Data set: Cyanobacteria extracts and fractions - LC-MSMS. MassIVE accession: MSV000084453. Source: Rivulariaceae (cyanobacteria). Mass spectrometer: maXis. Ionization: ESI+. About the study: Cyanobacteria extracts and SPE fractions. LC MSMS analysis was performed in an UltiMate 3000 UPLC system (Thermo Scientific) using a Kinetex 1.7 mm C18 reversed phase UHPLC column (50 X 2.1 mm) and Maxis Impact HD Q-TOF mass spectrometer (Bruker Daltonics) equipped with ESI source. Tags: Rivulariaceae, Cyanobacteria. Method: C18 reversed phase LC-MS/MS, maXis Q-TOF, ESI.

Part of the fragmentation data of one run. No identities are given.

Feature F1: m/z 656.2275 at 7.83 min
429.085	10
371.092	21
359.020	19
357.059	23
356.061	39
355.061	100
299.050	31
284.997	32
281.037	13
266.985	11
239.078	10
225.026	9
223.046	31
149.019	14

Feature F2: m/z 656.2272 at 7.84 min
429.082	9
371.090	26
359.019	23
357.059	21
356.062	30
355.060	100
299.049	29
284.997	31
281.037	10
266.982	9
225.025	12
223.047	32
167.033	17
149.020	15

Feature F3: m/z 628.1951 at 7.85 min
371.093	20
359.019	22
357.059	19
356.061	34
355.061	100
300.050	11
299.049	44
285.997	10
284.996	36
281.038	15
266.984	14
225.026	22
224.047	10
223.046	49

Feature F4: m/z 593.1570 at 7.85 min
418.989	20
357.058	18
356.061	33
355.060	100
299.049	42
285.997	20
284.996	72
281.037	16
266.985	28
239.078	42
221.066	22
167.032	26
149.020	30
73.011	20

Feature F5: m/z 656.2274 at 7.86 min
534.966	17
371.093	31
359.019	20
357.060	29
356.061	38
355.060	100
299.048	35
284.996	34
281.039	12
239.079	13
225.026	16
223.046	40
167.032	17
149.019	22

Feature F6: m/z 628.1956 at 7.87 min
371.093	20
359.019	21
357.059	18
356.061	34
355.060	100
341.008	9
300.050	11
299.049	40
284.996	34
281.037	14
266.984	13
225.026	21
224.046	10
223.045	47

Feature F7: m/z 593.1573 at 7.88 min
418.990	16
357.058	20
356.061	36
355.060	100
299.049	48
285.997	19
284.996	73
281.036	19
266.984	33
239.078	43
221.067	23
167.033	23
149.019	21
73.010	15

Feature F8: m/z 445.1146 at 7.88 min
361.016	14
360.019	31
359.019	100
342.989	23
342.008	13
341.008	43
324.976	20
226.026	13
225.025	56
207.013	15
167.032	60
149.020	60
147.040	24
73.010	26

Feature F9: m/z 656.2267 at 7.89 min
535.969	20
534.966	36
371.089	20
357.059	21
356.061	30
355.059	100
299.049	27
284.997	33
281.037	14
239.078	16
223.047	30
167.033	25
149.020	27
147.039	13

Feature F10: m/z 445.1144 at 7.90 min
361.016	20
360.019	34
359.020	100
342.990	22
342.007	14
341.007	41
324.976	22
284.997	13
225.025	57
207.012	15
167.032	54
149.020	71
147.039	18
73.011	33

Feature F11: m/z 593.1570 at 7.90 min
418.990	16
357.058	22
356.060	33
355.060	100
299.049	53
285.996	15
284.997	71
281.038	16
266.984	26
239.078	43
221.066	19
167.032	19
149.020	26
73.011	18

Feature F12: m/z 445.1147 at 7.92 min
361.019	23
360.018	32
359.019	100
342.995	27
342.008	13
341.008	48
324.975	20
226.026	14
225.026	52
207.012	22
167.032	52
149.019	77
147.040	32
73.011	25

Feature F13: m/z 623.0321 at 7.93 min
623.032	100
558.014	26
540.003	80
477.985	26
475.989	14
455.982	15
415.965	11
413.970	10
393.962	16
355.060	22
331.942	8
299.050	9
284.997	9
223.046	8

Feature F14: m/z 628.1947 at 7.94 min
371.092	17
359.019	22
357.059	16
356.062	32
355.061	100
300.051	12
299.049	43
285.996	10
284.996	40
281.037	15
266.984	13
225.025	23
224.046	10
223.045	48

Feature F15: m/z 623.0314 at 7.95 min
623.031	100
558.016	23
541.007	9
540.004	78
477.986	31
475.989	16
455.982	13
415.966	10
413.971	9
393.963	15
355.059	15
331.944	9
299.049	7
223.046	8

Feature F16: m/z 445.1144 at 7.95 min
361.017	16
360.020	33
359.019	100
342.990	23
342.009	16
341.007	46
324.974	25
226.022	15
225.025	69
223.047	12
167.031	55
149.019	72
147.041	26
73.011	27

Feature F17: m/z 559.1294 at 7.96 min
559.130	100
358.058	2
357.057	5
356.061	3
355.061	2
301.047	2
300.050	3
299.050	2
286.992	2
283.035	2
227.021	2
225.035	3
224.045	2
223.045	5

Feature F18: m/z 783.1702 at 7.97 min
783.170	100
781.488	1
781.158	1
429.080	1
361.019	1
359.024	1
357.058	2
356.063	2
355.061	2
301.048	1
299.048	1
225.029	1
224.048	1
223.046	2

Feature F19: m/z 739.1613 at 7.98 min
739.161	100
544.478	4
543.477	11
429.079	7
371.089	8
359.021	8
357.059	4
356.063	6
355.060	54
299.049	9
284.995	16
177.142	7
167.033	5
163.126	6

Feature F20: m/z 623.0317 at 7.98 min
623.032	100
558.014	27
541.007	10
540.003	76
477.985	29
475.990	16
457.978	6
455.982	17
415.964	10
413.971	11
393.963	15
355.061	11
351.950	6
331.943	7

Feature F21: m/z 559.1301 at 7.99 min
559.129	100
358.059	2
357.056	6
356.060	2
355.057	2
301.047	4
300.049	3
299.048	2
286.993	2
285.000	2
227.021	3
225.044	3
224.046	4
223.045	5

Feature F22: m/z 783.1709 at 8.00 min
783.170	100
781.185	3
431.079	1
413.260	1
393.291	2
357.060	2
356.063	2
355.061	2
301.048	1
300.049	1
299.051	2
225.042	1
224.047	1
223.046	1

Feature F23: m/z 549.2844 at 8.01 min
549.284	100
522.289	5
521.288	13
520.247	2
517.258	2
448.216	2
447.213	5
435.245	6
433.199	2
400.979	2
355.060	4
344.966	3
299.048	4
223.045	2

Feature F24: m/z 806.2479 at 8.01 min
536.966	52
476.997	75
413.260	62
359.019	53
357.059	83
356.062	64
355.060	99
301.046	54
299.049	88
239.078	100
225.025	50
221.066	52
167.032	73
149.020	97

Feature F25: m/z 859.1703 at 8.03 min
859.170	100
417.029	1
415.030	1
361.017	1
360.021	1
359.027	1
357.052	1
356.061	1
355.061	1
223.045	1

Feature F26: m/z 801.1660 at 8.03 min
474.999	69
418.989	45
413.259	44
400.978	34
359.019	50
356.061	36
355.060	100
299.049	75
284.996	38
239.079	87
225.025	38
221.066	48
167.032	55
149.020	63

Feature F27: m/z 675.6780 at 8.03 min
339.334	25
338.331	100
322.307	6
321.304	32
304.296	6
303.292	16
163.125	5
149.107	4
142.096	5
135.089	4
128.078	5
114.062	5
100.044	4
97.069	7

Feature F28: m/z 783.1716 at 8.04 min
783.171	100
781.189	1
431.082	1
414.261	1
413.261	3
394.293	1
393.290	5
358.058	1
357.059	3
356.062	2
355.062	3
301.047	1
299.049	1
223.045	1

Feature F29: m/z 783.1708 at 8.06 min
783.171	100
765.159	1
431.081	1
429.082	1
359.020	1
358.060	1
357.058	2
356.061	2
355.061	2
301.048	1
300.051	1
299.049	1
223.046	1

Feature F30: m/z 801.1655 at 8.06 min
799.167	56
534.969	39
475.000	59
418.990	56
400.978	43
359.020	63
355.059	100
299.048	81
284.998	37
239.078	75
225.025	38
221.065	45
167.032	55
149.020	57
